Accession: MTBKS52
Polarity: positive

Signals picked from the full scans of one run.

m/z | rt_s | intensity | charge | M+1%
441.784 | 1077 | 2.2e1 | - | -
338.845 | 1078 | 8.3e1 | - | -
148.468 | 1078 | 2.4e1 | - | -
595.710 | 1078 | 2.0e1 | - | -
636.686 | 1079 | 2.3e1 | - | -
580.696 | 1079 | 2.1e1 | - | -
110.520 | 1080 | 6.2e1 | - | -
136.466 | 1080 | 1.6e1 | - | -
165.449 | 1080 | 8.1e1 | - | -
303.882 | 1080 | 3.8e1 | - | -
146.980 | 1080 | 3.5e1 | - | -
159.969 | 1081 | 6.0e1 | - | -
114.968 | 1081 | 4.4e1 | - | -
174.957 | 1081 | 1.8e1 | - | -
675.689 | 1082 | 1.2e1 | - | -
156.970 | 1082 | 4.7e1 | - | -
583.693 | 1082 | 2.0e1 | - | -
360.334 | 1083 | 2.5e1 | - | -
241.883 | 1083 | 1.7e1 | - | -
344.866 | 1083 | 1.3e1 | - | -
183.992 | 1084 | 3.5e1 | - | -
475.757 | 1084 | 1.4e1 | - | -
143.966 | 1085 | 4.3e1 | - | -
151.955 | 1085 | 1.5e1 | - | -
483.781 | 1085 | 1.4e1 | - | -
133.980 | 1086 | 1.6e1 | - | -
335.859 | 1086 | 1.1e1 | - | -
159.968 | 1087 | 5.5e1 | - | -
310.851 | 1087 | 4.6e1 | - | -
101.048 | 1087 | 1.4e1 | - | -
131.931 | 1087 | 1.3e1 | - | -
617.706 | 1087 | 8.3e0 | - | -
144.985 | 1087 | 2.5e1 | - | -
451.788 | 1088 | 2.0e1 | - | -
158.007 | 1088 | 1.7e1 | - | -
307.865 | 1088 | 1.3e1 | - | -
387.837 | 1088 | 2.1e1 | - | -
301.861 | 1088 | 1.3e1 | - | -
338.844 | 1089 | 7.5e1 | - | -
379.841 | 1089 | 1.7e1 | - | -
225.901 | 1089 | 1.3e1 | - | -
410.764 | 1092 | 1.7e1 | - | -
321.367 | 1092 | 6.8e0 | - | -
143.958 | 1092 | 3.8e1 | - | -
375.821 | 1093 | 4.1e0 | - | -
126.978 | 1093 | 1.0e1 | - | -
246.411 | 1093 | 9.8e0 | - | -
149.955 | 1094 | 4.5e1 | - | -
111.515 | 1094 | 5.0e0 | - | -
193.928 | 1096 | 8.0e1 | - | -
110.524 | 1096 | 1.4e1 | - | -
145.943 | 1097 | 4.1e1 | - | -
165.452 | 1097 | 4.0e1 | - | -
117.934 | 1097 | 1.4e1 | - | -
191.929 | 1097 | 6.1e0 | - | -
115.966 | 1097 | 1.2e1 | - | -
157.046 | 1097 | 9.1e0 | - | -
139.970 | 1098 | 5.2e1 | - | -
388.824 | 1098 | 8.1e0 | - | -
128.958 | 1099 | 4.5e1 | - | -
153.951 | 1100 | 1.9e1 | - | -
172.001 | 1100 | 2.8e1 | - | -
107.947 | 1100 | 8.1e0 | - | -
118.952 | 1101 | 1.1e1 | - | -
101.046 | 1101 | 1.0e1 | - | -
263.888 | 1101 | 9.1e0 | - | -
142.963 | 1102 | 5.8e1 | - | -
111.026 | 1102 | 5.2e1 | 1 | 12
102.022 | 1102 | 9.1e0 | - | -
100.506 | 1104 | 1.2e1 | - | -
152.955 | 1104 | 8.1e0 | - | -
155.975 | 1104 | 5.1e0 | - | -
154.979 | 1105 | 3.9e1 | - | -
114.967 | 1105 | 2.0e1 | - | -
156.973 | 1106 | 2.5e1 | - | -
157.048 | 1106 | 6.1e0 | - | -
183.989 | 1106 | 1.2e1 | - | -
208.941 | 1106 | 8.1e0 | - | -
117.938 | 1107 | 2.4e1 | - | -
176.962 | 1107 | 4.1e0 | - | -
143.963 | 1107 | 6.2e1 | - | -
142.967 | 1107 | 5.6e1 | - | -
101.051 | 1108 | 1.3e1 | - | -
131.973 | 1108 | 1.2e1 | - | -
112.967 | 1108 | 5.1e0 | - | -
151.953 | 1108 | 1.0e1 | - | -
139.966 | 1109 | 5.1e1 | - | -
135.947 | 1109 | 2.7e1 | - | -
131.938 | 1109 | 9.1e0 | - | -
194.929 | 1109 | 7.1e0 | - | -
111.028 | 1109 | 3.2e1 | - | -
149.959 | 1109 | 2.2e1 | - | -
144.987 | 1109 | 1.1e1 | - | -
284.931 | 1109 | 5.1e0 | - | -
276.895 | 1110 | 6.2e0 | - | -
112.967 | 1110 | 5.1e0 | - | -
159.974 | 1111 | 3.3e1 | - | -
140.951 | 1111 | 6.1e0 | - | -
102.015 | 1111 | 1.2e1 | - | -
111.964 | 1111 | 6.1e0 | - | -
142.720 | 1111 | 4.1e0 | - | -
308.857 | 1112 | 6.1e0 | - | -
193.922 | 1112 | 5.5e1 | - | -
182.981 | 1113 | 6.2e1 | - | -
158.001 | 1113 | 1.5e1 | - | -
186.964 | 1113 | 6.7e1 | - | -
185.982 | 1113 | 7.1e0 | - | -
105.965 | 1114 | 6.1e0 | - | -
258.882 | 1115 | 3.6e1 | - | -
146.951 | 1115 | 1.9e1 | - | -
103.955 | 1115 | 6.1e0 | - | -
155.004 | 1116 | 1.2e1 | - | -
140.963 | 1116 | 9.1e0 | - | -
165.442 | 1116 | 1.3e1 | - | -
163.936 | 1117 | 1.0e1 | - | -
111.030 | 1117 | 3.0e1 | - | -
186.960 | 1118 | 6.8e1 | - | -
129.040 | 1118 | 9.1e0 | - | -
118.945 | 1119 | 5.6e1 | - | -
238.939 | 1119 | 7.4e0 | - | -
172.018 | 1119 | 8.7e0 | - | -
110.015 | 1120 | 5.1e0 | - | -
338.852 | 1121 | 3.1e1 | - | -
112.957 | 1121 | 7.1e0 | - | -
193.925 | 1121 | 3.7e1 | - | -
258.894 | 1121 | 3.0e1 | - | -
131.975 | 1121 | 1.2e1 | - | -
142.957 | 1122 | 3.1e1 | - | -
117.940 | 1122 | 2.8e1 | - | -
100.928 | 1122 | 9.1e0 | - | -
130.016 | 1122 | 6.3e0 | - | -
275.884 | 1122 | 2.1e1 | - | -
119.055 | 1122 | 1.3e1 | - | -
139.969 | 1124 | 4.7e1 | - | -
158.004 | 1124 | 1.5e1 | - | -
303.885 | 1124 | 1.3e1 | - | -
107.074 | 1125 | 4.1e0 | - | -
300.891 | 1125 | 7.1e0 | - | -
131.946 | 1125 | 4.5e0 | - | -
184.984 | 1126 | 2.1e1 | - | -
101.045 | 1126 | 1.4e1 | - | -
137.085 | 1126 | 4.3e0 | - | -
234.944 | 1127 | 2.0e1 | - | -
176.975 | 1127 | 5.1e0 | - | -
194.918 | 1127 | 3.0e0 | - | -
142.964 | 1127 | 4.3e1 | - | -
110.014 | 1128 | 4.1e0 | - | -
249.046 | 1128 | 4.1e0 | - | -
182.978 | 1129 | 3.7e1 | - | -
128.946 | 1129 | 1.7e1 | - | -
114.971 | 1129 | 1.3e1 | - | -
339.849 | 1129 | 7.9e0 | - | -
143.961 | 1130 | 4.9e1 | - | -
262.863 | 1130 | 6.1e0 | - | -
187.958 | 1130 | 8.1e0 | - | -
241.909 | 1131 | 6.1e0 | - | -
248.886 | 1131 | 4.1e0 | - | -
107.954 | 1131 | 1.8e1 | - | -
114.967 | 1131 | 9.1e0 | - | -
303.093 | 1131 | 3.0e0 | - | -
118.946 | 1132 | 6.6e1 | - | -
301.888 | 1132 | 7.1e0 | - | -
111.037 | 1132 | 2.5e1 | - | -
126.974 | 1132 | 5.8e0 | - | -
117.933 | 1133 | 2.2e1 | - | -
131.980 | 1133 | 6.1e0 | - | -
303.877 | 1134 | 1.5e1 | - | -
103.957 | 1134 | 2.0e0 | - | -
130.967 | 1134 | 7.3e1 | - | -
201.081 | 1134 | 2.0e0 | - | -
136.961 | 1136 | 6.1e0 | - | -
146.934 | 1136 | 2.2e1 | - | -
101.053 | 1136 | 1.0e1 | - | -
116.946 | 1137 | 5.1e0 | - | -
147.952 | 1137 | 7.1e0 | - | -
125.947 | 1137 | 2.0e0 | - | -
118.946 | 1138 | 6.8e1 | - | -
107.951 | 1138 | 2.0e1 | - | -
145.960 | 1138 | 1.9e1 | - | -
112.945 | 1138 | 2.0e0 | - | -
564.621 | 1138 | 2.0e0 | - | -
139.974 | 1139 | 2.6e1 | - | -
338.843 | 1139 | 1.7e1 | - | -
186.961 | 1139 | 5.7e1 | - | -
143.965 | 1139 | 5.2e1 | - | -
126.970 | 1139 | 5.1e0 | - | -
142.969 | 1140 | 3.3e1 | - | -
159.967 | 1141 | 2.5e1 | - | -
157.994 | 1141 | 8.1e0 | - | -
276.879 | 1141 | 7.1e0 | - | -
297.088 | 1141 | 9.1e0 | - | -
106.994 | 1141 | 5.6e0 | - | -
129.960 | 1141 | 3.0e0 | - | -
163.945 | 1142 | 2.8e1 | - | -
149.952 | 1142 | 1.0e1 | - | -
157.033 | 1142 | 6.3e0 | - | -
135.949 | 1142 | 4.1e1 | - | -
107.957 | 1142 | 1.7e1 | - | -
139.023 | 1143 | 1.8e1 | - | -
129.041 | 1143 | 1.2e1 | - | -
